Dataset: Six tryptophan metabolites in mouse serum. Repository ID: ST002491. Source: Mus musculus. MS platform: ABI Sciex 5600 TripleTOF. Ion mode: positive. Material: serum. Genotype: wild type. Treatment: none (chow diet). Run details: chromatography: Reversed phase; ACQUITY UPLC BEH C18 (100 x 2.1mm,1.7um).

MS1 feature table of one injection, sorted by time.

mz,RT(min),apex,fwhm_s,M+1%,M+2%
675.5384,14.94,1.7e3,34,-,-
820.5285,14.94,1.5e3,13,-,-
840.2796,14.98,8.6e3,36,-,-
337.1666,14.98,2.6e3,41,-,-
510.3537,15.02,1.8e5,10,26,5
508.3745,15.02,3.6e4,10,-,-
532.3360,15.02,1.8e4,10,-,-
672.4338,15.02,2.3e3,10,-,-
792.5508,15.02,2.2e3,10,-,-
344.2869,15.02,1.6e3,16,-,-
534.3423,15.02,1.5e3,21,-,-
816.5757,15.02,1.5e3,21,-,-
590.3814,15.07,7.5e3,10,-,-
764.5173,15.07,3.8e3,62,67,-
878.5348,15.07,2.1e3,54,-,-
879.5373,15.07,2.0e3,10,-,-
678.4347,15.07,1.4e3,28,-,-
826.5621,15.07,1.4e3,28,-,-
756.1558,15.11,4.7e3,41,-,-
822.6007,15.11,3.3e3,36,-,-
902.5339,15.11,2.4e3,44,-,-
812.0415,15.11,1.7e3,13,-,-
787.5997,15.15,4.0e3,21,-,-
762.5739,15.15,4.0e3,36,-,-
796.5138,15.15,2.2e3,16,-,-
835.5894,15.15,2.1e3,18,-,-
774.5700,15.15,2.0e3,18,-,-
841.3352,15.20,5.4e3,31,-,-
791.6255,15.20,2.7e3,31,-,-
791.5657,15.20,2.7e3,21,-,-
865.5258,15.20,2.7e3,28,-,-
811.5275,15.20,1.5e3,31,-,-
777.5445,15.20,1.4e3,28,102,-
780.5489,15.24,1.0e5,65,43,-
283.2621,15.24,2.8e4,16,25,-
265.2520,15.24,1.6e4,13,-,-
830.5629,15.24,9.3e3,49,57,-
840.2772,15.24,7.0e3,21,-,-
380.2087,15.24,5.7e3,16,28,76
767.5594,15.24,4.8e3,47,52,-
